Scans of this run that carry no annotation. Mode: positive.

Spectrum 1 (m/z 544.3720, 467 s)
mz,intensity
372.3593,999
362.3763,724
178.1571,401
373.3634,337
390.3749,226
329.3147,208
350.1703,173
108.0841,171
372.4379,164
280.1013,157
391.3778,155
155.0116,152
363.3826,152
94.0620,150
137.0056,150
390.4330,143
470.3452,141
236.0632,138
415.3126,138
206.0529,136
140.1025,134
392.3916,129

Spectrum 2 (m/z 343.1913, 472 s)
mz,intensity
343.1946,999
105.0698,226
183.0328,195
137.0276,150
107.0843,133
110.9765,132
184.0495,128
193.0554,128
211.0617,121
206.0601,110
229.0786,109
176.0511,96
200.0452,95
123.0439,94
144.0937,94
219.1165,88
121.1015,86
153.0228,86
228.1247,85
295.1477,84
281.1089,82
224.0728,81

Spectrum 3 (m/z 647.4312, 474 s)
mz,intensity
343.1930,999
361.2047,315
344.1988,207
345.1924,127
362.2036,88
647.4330,85
363.2169,63
621.3215,58
226.9471,57
486.1813,56
419.1884,53
516.3798,53
104.1034,52
327.2097,52
346.6611,49
208.0410,48
346.1908,47
369.1855,46
153.0162,42
236.9243,42
350.2238,42
354.3477,41

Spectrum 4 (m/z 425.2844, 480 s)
mz,intensity
425.2866,999
372.8857,149
220.9228,142
381.1980,137
189.0233,124
379.1259,124
129.0673,117
377.3299,114
238.1149,97
293.2152,94
272.9171,89
221.1151,87
313.1768,75
176.1150,55
367.1929,47
422.4471,47

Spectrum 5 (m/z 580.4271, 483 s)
mz,intensity
184.0713,999
104.1087,343
200.9532,259
107.9696,222
580.4301,140
120.0859,124
458.1917,124
517.3760,121
521.3082,121
479.2079,117
251.9486,114
158.1623,112
462.8726,110
524.3298,110
209.0386,105
385.1872,100
173.0802,96
185.0819,96
511.3503,96
248.9439,93
266.9203,93
547.9407,93

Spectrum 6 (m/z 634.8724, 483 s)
mz,intensity
226.9515,999
568.1986,293
262.9231,264
449.4284,229
586.5807,197
499.3648,191
563.3842,191
249.1858,175
129.0514,169
368.8841,169
572.2382,162
364.9461,146
311.1337,143
393.2439,143
450.8598,143
552.7917,143
479.8660,140
337.1600,137
288.9199,134
433.1782,121
158.9656,118
216.9326,111

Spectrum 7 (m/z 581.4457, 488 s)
mz,intensity
313.2108,999
314.2184,301
184.0740,258
226.9525,133
562.5198,121
185.0764,119
334.2100,118
444.1907,118
563.3273,118
314.3080,108
215.9165,104
410.3045,100
578.4423,99
107.9642,97
104.1058,93
538.2933,91
158.9592,89
250.1951,83
452.2002,83
315.2188,82
209.0759,78
538.3234,76

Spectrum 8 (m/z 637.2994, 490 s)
mz,intensity
581.2412,999
637.3069,722
582.2538,696
525.1890,404
363.2269,395
226.9526,274
158.9648,188
583.2499,188
351.2255,183
337.0182,161
295.9721,159
353.2818,159
579.3677,149
618.2762,135
294.9458,132
351.1653,132
288.9305,128
313.1207,128
393.0816,128
580.1740,125
581.3251,125
349.2794,120

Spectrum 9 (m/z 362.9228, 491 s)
mz,intensity
158.9631,999
226.9493,748
289.2079,351
90.9778,335
294.9390,262
297.0653,246
319.2642,246
361.2625,234
153.0216,229
305.2540,223
206.9265,218
345.2111,212
227.9563,206
251.1283,201
360.2625,201
202.0288,190
296.1844,190
159.0925,100

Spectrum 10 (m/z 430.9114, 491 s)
mz,intensity
363.2286,999
158.9656,393
353.2070,208
214.8772,174
226.9506,169
345.2070,138
364.2365,136
311.2991,133
282.1775,130
351.2125,125
354.2626,125
309.2029,113
363.2794,113
366.4347,113
429.2734,111
371.1203,105
156.9485,102
428.3131,102
384.8870,97
247.1764,86
362.0174,58
363.1846,53

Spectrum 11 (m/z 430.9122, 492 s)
mz,intensity
363.2257,999
158.9644,715
226.9516,455
364.2315,238
159.9677,192
365.2456,192
217.1904,189
428.2399,177
219.1305,174
373.3041,171
389.2479,165
125.0606,162
285.2138,153
294.8751,150
382.1967,150
429.2888,150
303.2364,131
393.3185,131
399.2772,128
429.2517,125
229.1110,116
428.3092,110

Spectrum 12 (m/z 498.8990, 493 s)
mz,intensity
226.9501,999
364.2285,235
310.1310,179
363.2224,176
107.9686,173
158.9656,173
347.1997,173
90.9760,170
496.3238,165
294.9378,153
497.3372,150
227.9443,144
104.1099,141
474.2333,138
497.2220,138
496.8249,135
457.3332,123
282.1073,120
496.3701,118
455.2917,115
276.9366,109
408.0027,109

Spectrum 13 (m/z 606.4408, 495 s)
mz,intensity
184.0726,999
200.9543,469
588.4453,316
104.1061,310
606.4493,310
242.9256,168
294.9340,158
440.2718,158
209.0493,150
336.9350,148
549.2484,148
105.1107,145
166.0799,145
251.1112,140
135.0005,135
185.0758,132
291.1931,132
447.9006,132
379.9034,129
158.9611,127
310.9254,127
181.0261,122

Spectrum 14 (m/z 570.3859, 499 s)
mz,intensity
527.3450,999
528.3488,436
176.9929,335
529.3688,250
301.2178,162
509.3346,152
195.0025,150
146.0019,133
570.3906,130
429.3626,75
416.3808,74
119.0824,70
478.3361,65
196.0088,63
226.9520,63
227.9585,61
352.2415,61
555.3813,61
448.3872,60
229.9792,59
268.1275,59
511.3555,57

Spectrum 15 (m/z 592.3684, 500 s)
mz,intensity
592.3664,999
167.9801,603
531.3188,423
534.3417,182
138.0304,173
532.3329,168
168.0117,153
444.2313,143
104.1052,139
158.9662,139
350.7372,134
184.0673,119
529.4535,117
369.2001,112
525.2808,109
380.8895,100
478.1394,97
226.9526,95
531.3722,95
589.4017,95
554.4240,92
503.1861,90

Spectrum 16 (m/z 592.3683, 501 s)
mz,intensity
531.3227,999
592.3709,761
167.9781,407
532.3229,251
590.2218,241
226.8879,199
590.4072,199
589.4001,185
566.3178,172
403.3369,169
174.9313,165
192.9317,165
410.2934,159
464.2704,159
532.3809,152
124.9364,142
235.1059,139
236.9098,139
252.8628,139
310.2011,136
467.3157,136
473.3366,136

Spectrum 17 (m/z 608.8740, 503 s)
mz,intensity
336.9287,999
404.9169,318
226.9503,280
472.8967,207
329.2495,204
200.9577,197
405.9285,197
563.3417,185
158.9601,181
362.9357,181
472.8362,165
328.2463,162
545.3167,159
539.2619,153
513.2314,150
498.9050,146
606.3652,146
265.9569,143
607.2433,143
327.2231,140
565.3162,140
447.9216,134

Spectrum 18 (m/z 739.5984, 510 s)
mz,intensity
381.2971,999
382.2937,384
398.8862,193
107.9704,179
226.9594,164
401.9422,161
377.2367,146
383.3299,146
395.9082,144
430.9276,144
553.5029,144
378.2502,141
379.2611,138
737.4709,132
341.0887,129
383.2910,126
736.4120,126
425.3600,123
468.9035,123
591.2604,123
669.4305,123
177.9313,120

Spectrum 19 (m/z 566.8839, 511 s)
mz,intensity
226.9505,999
158.9633,230
278.1327,138
120.9859,121
199.1504,121
564.4752,110
232.9101,105
200.9491,101
227.9504,90
284.9045,80
382.2977,71
397.2118,65
230.2027,37

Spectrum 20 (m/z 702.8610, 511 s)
mz,intensity
226.9494,999
362.9296,342
200.9505,253
158.9624,236
430.9250,188
635.4097,157
255.7501,154
576.8550,152
299.0470,146
505.8649,138
393.2749,135
216.9206,121
227.9616,121
501.1134,121
505.1400,121
488.8839,118
227.1480,115
294.9414,109
252.9823,107
227.2650,104
295.9404,104
636.4686,104

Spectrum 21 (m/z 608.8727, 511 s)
mz,intensity
200.9503,999
336.9253,403
184.8840,155
249.1514,153
198.9819,144
158.9660,134
164.0011,130
155.0069,123
268.8712,114
607.3226,114
252.9063,111
265.9584,111
373.8964,111
338.9269,109
544.3772,109
434.8942,107
518.8158,107
242.9418,104
566.3160,104
423.3876,97
607.3569,97
377.2441,95

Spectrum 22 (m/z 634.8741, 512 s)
mz,intensity
226.9494,999
158.9625,262
430.9156,241
577.3900,239
364.9414,178
274.1539,162
362.9413,156
273.1826,154
239.0918,151
518.8697,151
220.9547,148
545.8683,148
566.8034,148
362.9127,146
364.9072,143
317.9167,140
286.9032,132
596.4146,130
631.3871,130
632.4677,127
228.9576,125
227.9494,122

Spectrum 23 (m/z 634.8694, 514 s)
mz,intensity
226.9457,999
294.9374,203
596.3846,203
277.1438,186
578.3747,186
551.4054,179
362.9284,175
227.9731,172
440.8860,172
158.9593,169
226.8716,159
577.3509,159
488.8871,155
337.1953,149
269.1349,145
298.9224,142
505.2864,135
518.1348,135
420.9005,125
463.8990,101
515.3209,95
89.9854,88

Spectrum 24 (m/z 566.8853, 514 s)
mz,intensity
226.9515,999
158.9625,338
200.9599,142
417.1769,127
496.3255,127
565.2884,125
223.0895,115
265.1048,113
294.9408,111
393.2977,111
298.3102,106
445.3645,100
327.2273,98
219.1594,94
227.9491,94
321.2071,94
353.1528,85
184.0781,81
506.3114,77
90.9774,75
310.9236,75
336.9322,63

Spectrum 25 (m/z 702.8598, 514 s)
mz,intensity
226.9485,999
200.9430,237
362.9222,229
158.9623,168
159.9664,168
353.2463,149
517.3106,144
365.1652,135
294.9374,132
385.2130,132
226.2874,124
366.8977,124
262.2609,116
258.8973,113
279.9206,110
552.2563,110
430.9179,108
432.9364,108
697.1760,108
478.8271,105
482.9908,105
630.1516,105

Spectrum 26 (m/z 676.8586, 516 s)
mz,intensity
200.9528,999
336.9318,405
268.9483,255
226.9515,191
675.2895,161
202.9522,155
349.2350,155
175.9489,153
377.2957,153
348.8744,136
389.2334,136
356.9161,133
321.1305,125
270.9745,122
410.4669,122
555.2616,122
337.0338,119
404.8974,114
362.9118,111
135.0037,108
265.9593,108
347.1888,108

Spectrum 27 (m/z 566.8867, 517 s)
mz,intensity
226.9495,999
158.9635,383
227.9597,222
326.8950,149
228.9644,123
241.1935,119
280.1757,113
200.9484,109
565.2678,107
360.8754,95
527.3300,95
209.1343,89
104.1060,87
395.2606,85
391.2665,83
528.8895,83
433.8634,81
415.2107,77
565.3483,71
294.9395,65
318.9093,65
254.9912,63

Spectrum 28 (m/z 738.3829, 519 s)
mz,intensity
736.2963,999
334.9685,985
532.4473,931
440.8725,835
270.9717,821
549.2547,794
441.2738,780
243.9568,753
385.2281,739
184.0713,726
381.2929,712
654.4462,712
368.1671,698
375.3250,698
448.3000,698
330.9002,671
396.2267,671
353.2339,644
548.2875,644
736.4043,630
104.1101,616
377.2731,616

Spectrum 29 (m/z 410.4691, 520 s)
mz,intensity
410.4740,999
107.0917,129
120.9799,105
295.1447,103
186.2215,101
208.1311,81
129.0518,79
187.2195,75
301.1067,73
211.1394,64
242.2889,64

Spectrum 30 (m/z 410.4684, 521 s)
mz,intensity
410.4727,999
242.2884,165
301.1751,150
204.9558,136
187.2273,131
270.3098,116
407.1589,116
364.2322,111
408.2761,111
150.1377,108
189.0481,105
132.9902,102
407.4240,62

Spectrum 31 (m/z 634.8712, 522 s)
mz,intensity
226.9510,999
158.9655,483
184.0718,207
632.4759,165
251.1334,120
294.9379,120
185.0813,118
362.8780,115
362.9423,113
511.2856,105
631.4471,103
227.9552,100
519.8579,100
381.3092,96
185.0623,92
417.2055,88
430.1376,88
295.1495,85
431.3791,85
288.9121,83
294.8692,83
632.3820,83

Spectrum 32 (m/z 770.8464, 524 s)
mz,intensity
226.9516,999
362.9246,862
184.0738,279
173.0854,164
426.3622,164
567.8664,161
96.9200,150
379.9242,145
294.9380,142
629.3946,139
346.8876,136
446.9130,136
614.4310,134
510.8192,131
478.1975,112
485.9274,109
430.9132,106
356.9077,101
536.0471,98
767.5620,93
336.9334,87
768.5933,79

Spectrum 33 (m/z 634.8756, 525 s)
mz,intensity
226.9493,999
184.0722,620
158.9647,346
375.3648,210
462.3977,159
293.0959,155
366.9070,152
321.2549,150
430.9529,150
301.1438,148
173.0201,136
258.1012,127
336.9199,122
598.3924,122
379.3313,120
228.9498,118
341.2533,115
632.5347,115
149.0979,113
278.1864,108
349.2022,108
632.4691,108

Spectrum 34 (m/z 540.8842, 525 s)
mz,intensity
200.9507,999
174.9469,197
227.0885,187
226.9559,184
342.2479,167
497.2770,140
508.2680,140
268.9566,137
310.9338,134
158.9644,130
201.9579,130
243.9453,120
477.3367,120
390.8522,114
493.2201,114
263.1588,110
341.2435,107
498.9827,104
200.8395,100
201.2120,94
270.1492,74

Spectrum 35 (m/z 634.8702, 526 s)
mz,intensity
226.9516,999
158.9637,297
598.8998,155
632.4655,123
599.3953,109
184.0713,104
125.0009,92
341.2328,92
104.1111,90
195.1077,90
247.1358,88
265.8748,87
362.9253,85
164.9236,84
305.9116,84
598.4066,79
228.9640,77
270.9810,77
589.3420,76
602.3760,76
617.3958,76
227.9473,73

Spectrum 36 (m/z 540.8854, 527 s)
mz,intensity
200.9508,999
226.9501,199
269.0384,196
538.4053,193
158.9648,189
538.2852,189
343.2430,166
201.9525,163
129.9881,123
510.8607,123
104.1017,120
396.0873,120
336.9267,110
265.9624,106
399.1152,106
484.2889,106
203.8462,103
243.9362,100
471.1957,100

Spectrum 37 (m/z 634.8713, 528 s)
mz,intensity
226.9511,999
158.9622,329
352.9078,151
185.0714,146
294.9434,141
184.0723,135
365.9206,135
120.9884,125
326.9879,125
341.2410,125
268.0665,123
351.0782,123
227.9683,118
586.1719,118
228.9580,115
429.3228,115
293.0621,113
299.1132,110
154.1092,108
271.1185,108
363.9208,108
275.1312,105

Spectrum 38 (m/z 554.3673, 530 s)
mz,intensity
554.3724,999
404.9148,167
226.9477,161
420.3191,134
282.9436,120
362.9295,109
485.2924,107
358.3122,101
472.8777,95
551.6369,89
552.3715,89
201.9553,81
352.9008,81
336.9230,76
200.9497,70
312.1214,68
328.1334,68
540.1938,68
216.9242,64
401.9311,64
489.1758,64
281.9034,60

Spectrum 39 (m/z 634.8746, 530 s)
mz,intensity
226.9516,999
158.9634,400
227.9541,300
184.0770,258
429.3105,225
193.0920,205
159.9673,199
632.4702,196
294.9372,187
228.9459,175
632.4301,169
265.9559,163
293.1473,163
341.2454,163
363.2605,157
634.8799,157
235.1364,148
631.4045,145
342.2402,139
381.3072,139
287.2010,136
378.9209,136

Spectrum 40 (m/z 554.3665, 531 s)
mz,intensity
554.3713,999
132.9625,221
226.9519,187
465.2481,180
158.9619,177
218.9188,177
200.9581,165
336.9171,143
491.2111,143
289.1502,140
280.8950,137
425.1554,131
216.9093,128
294.9388,128
352.9076,125
417.2316,125
513.3373,125
342.0786,121
489.1798,118
552.2962,118
284.9992,115
350.2097,115

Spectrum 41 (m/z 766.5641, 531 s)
mz,intensity
184.0714,999
430.9199,173
336.9279,130
472.9033,98
226.9451,94
362.9262,94
451.8622,94
576.3593,88
660.5170,86
421.9034,84
185.0709,81
200.9528,81
559.4001,81
186.0689,79
394.3184,77
624.8699,77
461.3713,76
267.0701,74
336.9739,74
392.9246,74
426.8848,74
506.8826,72

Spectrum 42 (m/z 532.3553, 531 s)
mz,intensity
532.3552,999
226.9502,332
158.9657,276
262.9232,260
200.9515,254
362.9370,175
475.3387,172
263.1621,157
330.9092,157
419.2952,150
505.2932,141
281.2286,132
487.3328,132
392.2424,125
530.7892,125
491.2993,122
395.3110,119
496.8112,119
308.2550,113
465.3125,103
432.9052,100
521.7676,100

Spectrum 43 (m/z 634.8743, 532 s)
mz,intensity
226.9513,999
158.9660,227
294.9385,197
227.9469,180
184.0675,131
104.1077,126
430.9161,107
307.1788,105
362.9380,105
449.4059,105
155.0071,103
451.4376,100
249.8900,98
586.4458,98
498.9068,96
480.1931,94
370.2653,92
151.1145,90
289.1398,90
151.1512,88
228.9456,88
631.5786,85

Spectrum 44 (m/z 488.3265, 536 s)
mz,intensity
200.9521,999
226.9549,999
486.0938,496
485.3833,488
158.9576,473
352.9482,465
90.9795,435
238.1637,435
129.9844,420
417.1944,389
145.9603,381
277.0651,351
216.9231,343
334.2862,328
445.3280,328
447.2368,320
299.9116,313
197.9754,298
160.9652,290
451.1342,290
421.2570,267
486.3835,252

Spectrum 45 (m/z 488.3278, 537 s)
mz,intensity
216.9092,999
218.9123,832
306.8659,763
226.9541,694
313.3214,680
317.1588,652
486.3719,652
424.3680,638
311.1199,569
427.2057,527
443.2021,513
366.8918,486
422.2388,486
355.0082,444
420.9107,444
219.0190,375
352.9040,333
166.9410,305
166.1756,291
239.7362,291
175.9514,277
262.9201,277

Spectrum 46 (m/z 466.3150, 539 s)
mz,intensity
329.2401,999
409.2204,315
397.2355,272
423.3302,272
244.0162,261
262.9323,250
243.9447,244
246.9410,244
420.0444,223
330.2393,212
158.9590,190
461.8491,179
434.2261,141
445.1723,136
330.8996,119

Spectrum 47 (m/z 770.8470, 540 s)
mz,intensity
226.9486,999
362.9171,635
184.0705,328
430.9179,276
158.9912,221
294.0085,185
617.1797,166
243.1832,163
158.9633,149
216.9171,149
280.8836,149
466.2166,146
186.0707,141
294.9340,138
633.4781,135
634.8413,135
413.2553,132
201.9542,130
566.8831,130
363.9416,127
431.9241,121
498.8933,121

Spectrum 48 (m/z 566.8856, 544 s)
mz,intensity
226.9500,999
158.9634,443
98.0575,124
225.1187,117
184.0702,108
366.9096,101
159.9641,94
436.3060,92
362.9254,87
263.1290,84
263.1839,84
284.1623,82
296.1113,82
430.9102,82
526.3767,82
227.9582,73
336.9290,73
228.9510,71
381.2979,71
273.1695,68
296.1456,65
289.1696,63

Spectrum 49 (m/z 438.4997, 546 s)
mz,intensity
438.5025,999
242.2831,93
393.2361,55
158.9643,54
186.2189,48
333.1958,47
167.0103,46
175.1470,46
270.3224,46
98.1090,46
107.9684,46
260.2482,46
313.1590,44
214.2485,43
281.1397,43
433.0002,40
436.1990,39
177.0829,38
340.0715,37
264.0570,31
301.2067,31
335.1604,30

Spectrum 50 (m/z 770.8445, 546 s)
mz,intensity
226.9515,999
362.9267,985
430.9143,368
498.8954,233
184.0742,219
375.9489,216
177.1125,206
565.3984,206
373.1238,199
145.0218,186
294.9419,182
265.9572,172
320.0822,172
427.8678,172
363.9317,162
158.9565,155
509.2328,155
702.8761,145
200.9485,142
341.1661,142
273.0255,138
403.9520,138

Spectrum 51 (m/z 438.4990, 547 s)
mz,intensity
438.5040,999
214.2450,88
186.2177,38
215.2562,35
435.1596,33
174.9518,31
399.0263,31
435.6953,31
295.1499,30
366.8260,29
400.2716,29
242.9323,29
404.2232,28
270.3154,28
242.2860,26
287.0719,26
184.8921,24
436.4600,24
233.9134,24
233.1105,23
433.9731,22
432.0473,21

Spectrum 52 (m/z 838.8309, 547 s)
mz,intensity
362.9220,999
226.9503,883
430.9167,743
498.8997,425
461.3871,197
158.9715,184
297.9465,175
417.9178,169
770.8283,165
831.8703,165
227.9568,159
363.0848,144
499.8997,144
200.9462,140
769.6740,137
636.8951,134
195.0292,128
366.2392,128
297.9087,125
770.6183,122
258.8914,119
566.8649,119

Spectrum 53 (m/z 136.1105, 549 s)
mz,intensity
120.0782,999
121.0897,963
136.1139,450
134.0975,418
122.0942,361
106.0638,343
105.0727,221
93.0549,188
91.0596,170
124.0771,161
107.0669,140
119.0699,140
105.0584,134
105.1216,101
120.1451,75
122.9182,69
92.0479,57

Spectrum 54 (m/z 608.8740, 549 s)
mz,intensity
200.9514,999
270.9736,183
269.2085,180
401.3374,173
226.9490,170
607.3448,170
158.9676,163
280.2022,163
104.1080,160
336.8468,160
271.1091,150
362.3398,131
605.4335,127
202.9665,121
268.9408,121
593.4760,118
360.3234,108
201.9527,101
336.9125,101
540.4351,101
362.9235,98
547.3554,88

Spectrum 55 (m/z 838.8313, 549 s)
mz,intensity
430.9179,999
362.9247,671
498.9037,425
294.9374,325
499.9178,277
226.9496,266
431.9173,235
431.9501,201
634.8880,161
772.5569,150
351.1533,147
366.2752,141
158.9622,139
226.8911,139
336.9344,139
380.8997,130
363.9213,125
503.4121,125
700.0106,116
501.0264,113
566.8845,110
565.6089,108

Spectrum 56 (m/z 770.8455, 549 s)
mz,intensity
226.9511,999
362.9269,370
158.9640,288
294.9346,258
430.9140,191
592.8508,125
184.0752,121
363.8264,117
116.9964,113
227.9596,109
336.9162,107
361.0113,103
568.8551,103
307.2152,95
430.8506,95
366.1990,93
498.9030,93
711.3932,93
363.9365,91
431.3836,89
432.3597,89
731.0937,89

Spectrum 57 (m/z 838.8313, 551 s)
mz,intensity
430.9222,999
362.9256,466
226.9549,412
413.2650,307
449.2625,178
282.9583,170
431.9227,170
294.9373,159
497.4441,148
451.3657,143
434.4577,129
158.9669,127
566.8707,124
465.2035,121
634.8579,121
393.3293,118
566.9036,118
567.9139,118
385.1896,116
586.8496,116
394.3009,113
378.9227,110

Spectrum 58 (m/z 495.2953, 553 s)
mz,intensity
226.9554,999
158.9628,761
288.9239,390
316.1569,390
436.2914,364
227.0229,324
177.0859,311
493.2518,298
292.9942,291
320.2502,291
294.9345,284
220.9350,278
230.9379,278
348.7852,278
148.9283,265
363.2911,251
408.7913,238
437.1856,225
361.3401,212
348.1610,192
486.3762,172
489.2597,152

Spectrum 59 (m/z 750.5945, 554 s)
mz,intensity
413.2694,999
414.2688,355
393.2944,177
413.3266,105
363.1694,76
394.2913,70
415.2751,70
361.3099,69
265.9626,68
301.1516,68
244.9600,67
184.0738,65
315.2340,61
430.9343,61
200.1156,60
472.8910,60
548.8787,59
216.9390,57
407.7216,57
409.9872,56
158.9621,55
226.9530,55

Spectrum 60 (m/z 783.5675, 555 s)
mz,intensity
393.2981,999
413.2636,709
414.2672,346
394.3008,173
415.2673,131
375.9330,123
383.8111,102
226.9535,98
410.2762,97
530.7910,97
348.2433,92
378.9264,88
393.1192,87
462.9472,85
513.1676,84
783.5634,82
310.9266,78
430.9154,78
582.8726,75
404.9181,74
243.9523,72
394.1972,72

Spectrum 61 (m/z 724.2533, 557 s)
mz,intensity
683.2324,999
685.2339,716
684.2330,615
226.9500,390
362.9246,309
686.2327,185
353.1196,182
522.2706,171
209.1100,152
200.9490,149
656.4731,149
397.1717,143
498.9100,143
405.0998,138
404.9062,135
616.8542,135
686.3261,132
244.9776,129
337.9160,123
227.9493,121
363.3045,121
668.2248,121

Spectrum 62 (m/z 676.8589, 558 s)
mz,intensity
404.9118,999
336.9258,881
226.9502,398
472.8930,342
362.9236,333
200.9514,330
337.9490,305
430.9055,233
473.9193,215
158.9614,196
243.9352,177
333.9546,177
485.9219,174
648.8336,174
605.4449,159
557.8836,156
606.9198,152
469.9417,149
540.8857,149
268.9361,143
228.9540,140
447.9055,137

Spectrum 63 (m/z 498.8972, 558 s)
mz,intensity
158.9641,999
226.9536,396
298.9243,87
159.9644,83
90.9779,79
227.9535,75
299.1962,72
198.0797,69
173.0781,68
244.0110,65
362.9272,61
497.2957,61
497.3401,61
161.0112,41
363.9478,33
226.9840,28

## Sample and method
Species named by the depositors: Scleractinia
Acquired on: maXis
Preparation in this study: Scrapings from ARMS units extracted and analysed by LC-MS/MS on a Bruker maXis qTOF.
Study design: Scrapings from autonomous reef monitoring structures (ARMS) deployed around Papua New Guinea along a known pH gradient were profiled by LC-MS. The study aims to relate the metabolomes of the reef communities to the pH gradient.
This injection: material: ARMS unit scrapings; method: maXis qTOF LC-MS; setting: coral reef with pH gradient, Papua New Guinea
Dataset: Papua New Guinea pH gradient ARMS
Keywords: marine, coral, ARMS
MassIVE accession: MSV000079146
